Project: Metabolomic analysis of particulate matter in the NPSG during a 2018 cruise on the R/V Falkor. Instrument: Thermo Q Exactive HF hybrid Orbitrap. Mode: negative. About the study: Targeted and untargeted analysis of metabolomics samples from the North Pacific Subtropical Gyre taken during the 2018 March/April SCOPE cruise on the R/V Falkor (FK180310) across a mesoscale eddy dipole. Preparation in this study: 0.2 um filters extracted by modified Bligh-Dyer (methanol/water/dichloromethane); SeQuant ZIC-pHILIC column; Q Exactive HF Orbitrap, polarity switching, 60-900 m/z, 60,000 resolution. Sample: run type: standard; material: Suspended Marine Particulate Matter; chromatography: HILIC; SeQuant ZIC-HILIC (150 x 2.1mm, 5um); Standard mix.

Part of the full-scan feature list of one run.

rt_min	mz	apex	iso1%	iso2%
19.04	127.050	2.1e5	-	-
19.04	104.024	1.9e5	-	-
19.04	80.011	1.3e5	-	-
19.04	174.078	1.2e5	-	-
19.05	133.051	5.5e5	-	-
19.05	67.029	2.5e5	-	-
19.05	96.008	2.3e5	-	-
19.05	84.019	2.1e5	-	-
19.05	98.035	1.7e5	-	-
19.05	132.019	1.6e5	-	-
19.05	154.061	1.5e5	-	-
19.05	100.039	1.5e5	-	-
19.05	107.037	1.5e5	-	-
19.05	151.062	1.5e5	-	-
19.05	61.008	1.3e5	-	-
19.07	171.067	5.4e5	-	-
19.07	133.059	1.6e5	-	-
19.07	164.082	1.2e5	-	-
19.08	105.045	7.5e5	-	-
19.08	121.040	4.7e5	-	-
19.08	144.056	3.0e5	-	-
19.08	134.071	2.5e5	-	-
19.08	135.055	2.1e5	-	-
19.08	96.056	2.0e5	-	-
19.08	135.030	1.8e5	-	-
19.08	84.027	1.3e5	-	-
19.08	112.039	1.2e5	-	-
19.10	94.979	6.7e5	-	-
19.10	60.870	5.2e5	-	-
19.10	111.055	3.7e5	-	-
19.10	217.073	1.5e5	-	-
19.10	191.093	1.3e5	-	-
19.11	60.967	3.3e5	-	-
19.11	60.978	1.8e5	-	-
19.11	61.009	1.6e5	-	-
19.11	158.046	1.5e5	-	-
19.11	277.130	1.2e5	-	-
19.13	134.981	5.0e5	-	-
19.14	256.947	1.7e5	-	-
19.16	60.957	2.8e5	-	-
19.16	96.969	1.3e5	-	-
19.17	66.009	9.6e5	-	-
19.17	131.035	9.5e5	-	-
19.17	65.997	7.8e5	-	-
19.17	130.040	7.5e5	-	-
19.17	110.035	7.1e5	-	-
19.17	157.051	7.1e5	-	-
19.17	118.040	6.7e5	-	-
19.17	175.062	6.5e5	-	-
19.17	123.055	6.3e5	-	-
19.17	159.067	6.2e5	-	-
19.17	108.019	6.1e5	-	-
19.17	124.051	5.8e5	-	-
19.17	82.040	5.7e5	-	-
19.17	93.008	5.6e5	-	-
19.17	98.024	5.5e5	-	-
19.17	107.043	5.4e5	-	-
19.17	147.067	5.1e5	-	-
19.17	90.009	4.8e5	-	-
19.17	97.040	4.7e5	-	-
19.17	162.067	4.5e5	-	-
19.17	111.019	4.4e5	-	-
19.17	137.035	4.3e5	-	-
19.17	149.046	4.1e5	-	-
19.17	164.046	4.1e5	-	-
19.17	187.062	3.9e5	-	-
19.17	166.062	3.9e5	-	-
19.17	160.051	3.8e5	-	-
19.17	99.019	3.6e5	-	-
19.17	152.046	3.5e5	-	-
19.17	161.046	3.3e5	-	-
19.17	116.024	3.2e5	-	-
19.17	202.073	3.2e5	-	-
19.17	133.040	3.0e5	-	-
19.17	139.050	3.0e5	-	-
19.17	123.019	2.9e5	-	-
19.17	150.030	2.7e5	-	-
19.17	138.030	2.5e5	-	-
19.17	228.089	2.5e5	-	-
19.17	184.062	2.5e5	-	-
19.17	120.019	2.3e5	-	-
19.17	188.057	2.2e5	-	-
19.17	203.093	2.1e5	-	-
19.17	160.062	2.0e5	-	-
19.17	84.008	2.0e5	-	-
19.17	108.039	1.9e5	-	-
19.17	168.041	1.8e5	-	-
19.17	165.077	1.8e5	-	-
19.17	94.029	1.8e5	-	-
19.17	176.046	1.7e5	-	-
19.17	179.057	1.6e5	-	-
19.17	158.035	1.5e5	-	-
19.17	137.046	1.5e5	-	-
19.17	72.992	1.5e5	-	-
19.17	219.088	1.5e5	-	-
19.17	200.094	1.5e5	-	-
19.17	151.051	1.5e5	-	-
19.17	169.051	1.4e5	-	-
19.17	196.063	1.3e5	-	-
19.17	215.093	1.3e5	-	-
19.17	230.105	1.3e5	-	-
19.17	244.084	1.2e5	-	-
19.19	198.956	1.6e5	-	-
19.22	213.073	1.5e5	-	-
19.23	60.870	6.3e5	-	-
19.25	61.009	1.9e5	-	-
19.27	157.015	1.7e5	-	-
19.28	227.269	1.9e5	-	-
19.30	61.027	2.5e5	-	-
19.30	146.024	1.4e5	-	-
19.30	288.958	1.2e5	-	-
19.37	116.024	2.1e5	-	-
19.39	120.019	1.8e5	-	-
19.39	193.073	1.4e5	-	-
19.39	157.015	1.1e5	-	-
19.40	61.036	2.0e5	-	-
19.40	60.947	1.6e5	-	-
19.40	322.919	1.2e5	-	-
19.43	61.002	3.7e5	-	-
19.43	60.979	1.4e5	-	-
19.43	135.970	1.2e5	-	-
19.48	76.969	1.2e5	-	-
19.50	60.957	2.2e5	-	-
19.51	61.002	6.2e5	-	-
19.53	66.009	7.1e5	-	-
19.53	76.003	1.5e5	-	-
19.53	132.019	1.4e5	-	-
19.53	156.000	1.3e5	-	-
19.54	60.967	3.2e5	-	-
19.54	185.082	1.9e5	-	-
19.54	115.029	1.5e5	-	-
19.56	61.017	4.9e5	-	-
19.57	129.091	1.2e5	-	-
19.57	135.019	1.1e5	-	-
19.59	179.057	1.9e5	-	-
19.59	84.008	1.5e5	-	-
19.59	154.061	1.5e5	-	-
19.59	112.039	1.3e5	-	-
19.60	61.027	2.7e5	-	-
19.60	227.272	1.9e5	-	-
19.62	96.959	7.7e5	-	-
19.63	69.008	2.5e5	-	-
19.63	67.029	1.7e5	-	-
19.63	94.004	1.7e5	-	-
19.63	98.035	1.6e5	-	-
19.63	72.992	1.6e5	-	-
19.63	108.056	1.6e5	-	-
19.63	213.073	1.4e5	-	-
19.63	104.024	1.4e5	-	-
19.63	160.062	1.3e5	-	-
19.63	200.094	1.1e5	-	-
19.66	60.974	1.8e5	-	-
19.66	165.077	1.7e5	-	-
19.68	173.977	1.3e5	-	-
19.70	191.093	1.5e5	-	-
19.71	99.044	1.6e5	-	-
19.73	110.024	1.3e5	-	-
19.74	120.056	8.5e5	-	-
19.74	159.067	5.1e5	-	-
19.74	216.089	3.1e5	-	-
19.74	198.956	1.6e5	-	-
19.74	199.062	1.4e5	-	-
19.74	146.054	1.2e5	-	-
19.74	172.051	1.2e5	-	-
19.76	118.040	9.5e5	-	-
19.76	130.040	9.4e5	-	-
19.76	105.045	9.2e5	-	-
19.76	134.035	9.2e5	-	-
19.76	157.051	7.2e5	-	-
19.76	171.067	6.8e5	-	-
19.76	175.062	5.6e5	-	-
19.76	93.008	5.5e5	-	-
19.76	90.009	5.4e5	-	-
19.76	147.067	5.2e5	-	-
19.76	119.024	5.1e5	-	-
19.76	187.062	4.9e5	-	-
19.76	189.078	4.9e5	-	-
19.76	133.040	4.6e5	-	-
19.76	160.051	4.4e5	-	-
19.76	121.040	4.2e5	-	-
19.76	146.071	3.8e5	-	-
19.76	161.046	3.6e5	-	-
19.76	186.078	3.4e5	-	-
19.76	89.013	3.3e5	-	-
19.76	173.046	3.2e5	-	-
19.76	146.035	3.1e5	-	-
19.76	178.062	3.0e5	-	-
19.76	198.078	2.7e5	-	-
19.76	123.019	2.7e5	-	-
19.76	60.947	2.6e5	-	-
19.76	119.060	2.5e5	-	-
19.76	120.019	2.4e5	-	-
19.76	174.067	2.3e5	-	-
19.76	158.035	2.1e5	-	-
19.76	135.019	1.9e5	-	-
19.76	227.268	1.9e5	-	-
19.76	210.078	1.8e5	-	-
19.76	176.046	1.8e5	-	-
19.76	183.067	1.7e5	-	-
19.76	156.056	1.7e5	-	-
